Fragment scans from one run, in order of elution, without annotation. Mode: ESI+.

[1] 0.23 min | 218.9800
62.982 9
84.081 11
86.993 6
159.051 66
160.998 6
177.061 37
190.988 18
200.973 17
202.056 4
218.984 100

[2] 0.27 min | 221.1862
104.107 100
170.990 12
179.991 16
189.001 5
190.108 5
195.936 12
197.952 72
198.001 5
198.983 21
215.963 23

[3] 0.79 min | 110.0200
53.039 4
68.963 5
69.934 13
72.938 4
77.999 20
81.070 5
87.004 100
88.004 4
90.948 4
96.009 6

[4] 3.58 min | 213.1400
55.935 6
88.076 12
129.048 38
145.043 35
158.027 7
179.101 6
191.059 9
195.131 21
197.111 13
213.143 100

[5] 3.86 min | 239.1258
77.021 6
87.046 5
174.901 10
192.912 11
210.921 11
215.926 6
239.126 100

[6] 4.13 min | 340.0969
55.935 30
71.930 6
72.937 9
90.947 7
105.934 7
213.828 6
229.053 9
249.900 7
267.067 72
285.078 100

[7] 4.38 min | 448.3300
77.901 87
192.942 100

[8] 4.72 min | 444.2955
61.021 76
89.049 100

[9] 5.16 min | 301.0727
67.055 4
72.938 4
107.049 5
187.113 3
227.036 5
243.031 10
245.047 100
246.050 10
255.881 3
278.896 4

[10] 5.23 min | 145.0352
62.929 9
84.960 4
97.008 8
103.955 6
104.009 5
117.070 5
120.965 5
121.966 48
122.019 100
122.964 3

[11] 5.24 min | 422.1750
103.021 5
158.172 7
172.138 5
220.152 5
225.190 5
323.172 6
348.139 9
349.147 100
350.148 7
367.156 25

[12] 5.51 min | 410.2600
57.034 3
60.026 3
118.834 4
141.852 3
189.005 5
269.138 5
410.259 100

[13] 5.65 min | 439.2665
92.039 3
195.984 4
230.149 4
264.170 4
348.133 4
365.142 30
366.142 18
439.266 100

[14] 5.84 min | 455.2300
104.107 25
158.182 5
214.069 6
294.770 5
317.148 6
317.179 46
335.189 100
336.196 9
353.202 8

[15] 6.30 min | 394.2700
67.054 2
181.158 2
353.199 2
394.264 100

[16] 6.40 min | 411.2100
84.960 19
169.047 10
243.091 7
271.085 20
281.135 100
333.173 18
351.185 19
365.199 19
393.194 43
411.208 23

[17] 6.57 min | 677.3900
86.096 10
129.997 6
181.185 6
184.073 100
189.006 10
203.022 8
278.775 6
351.145 27
351.185 8
369.156 21

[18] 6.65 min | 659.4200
86.097 8
184.073 100
185.078 4
333.175 17
351.184 54
369.196 9
441.665 4
454.819 4
476.558 4
581.732 4

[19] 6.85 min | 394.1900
131.000 9
167.037 9
170.996 32
174.990 42
189.006 100
199.027 11
213.043 14
353.163 41
371.172 56
372.179 12

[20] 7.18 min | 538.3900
86.097 14
104.107 83
184.074 100
302.818 7

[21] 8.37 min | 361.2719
170.212 7
244.838 8
269.746 7
321.210 13
339.222 29
361.271 100

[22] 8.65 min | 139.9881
57.935 17
72.937 2
74.097 5
98.961 8
116.972 100
139.988 4

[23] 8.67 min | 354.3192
61.011 44
75.026 32
77.006 34
79.021 36
93.037 46
95.016 100
117.073 60
131.089 61
313.292 33
331.303 32

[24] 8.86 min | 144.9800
62.930 20
103.956 12
120.965 3
121.966 100
144.982 4

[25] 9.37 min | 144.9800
62.930 21
103.956 12
121.966 100
144.982 4

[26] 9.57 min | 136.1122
121.089 3
136.112 100

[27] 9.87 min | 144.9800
62.930 19
103.956 13
121.966 100
144.982 4

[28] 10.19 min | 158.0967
90.977 28
117.959 6
158.097 100

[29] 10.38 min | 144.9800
62.930 20
103.956 13
121.966 100
144.982 4

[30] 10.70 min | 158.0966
70.973 3
90.977 39
102.091 4
117.960 13
129.152 3
158.096 100

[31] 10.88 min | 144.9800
62.929 22
103.956 12
121.966 100
144.982 3

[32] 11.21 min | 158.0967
51.899 3
79.021 4
90.977 42
102.092 6
158.097 100

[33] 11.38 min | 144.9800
62.929 21
103.956 11
121.966 100
144.982 5

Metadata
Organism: Mus musculus
Mass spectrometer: Q Exactive
Method: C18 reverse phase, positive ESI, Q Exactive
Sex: female
Extract: methanol-water (1:1)
Dataset: ABX 3D Mouse Plates 17-21
MassIVE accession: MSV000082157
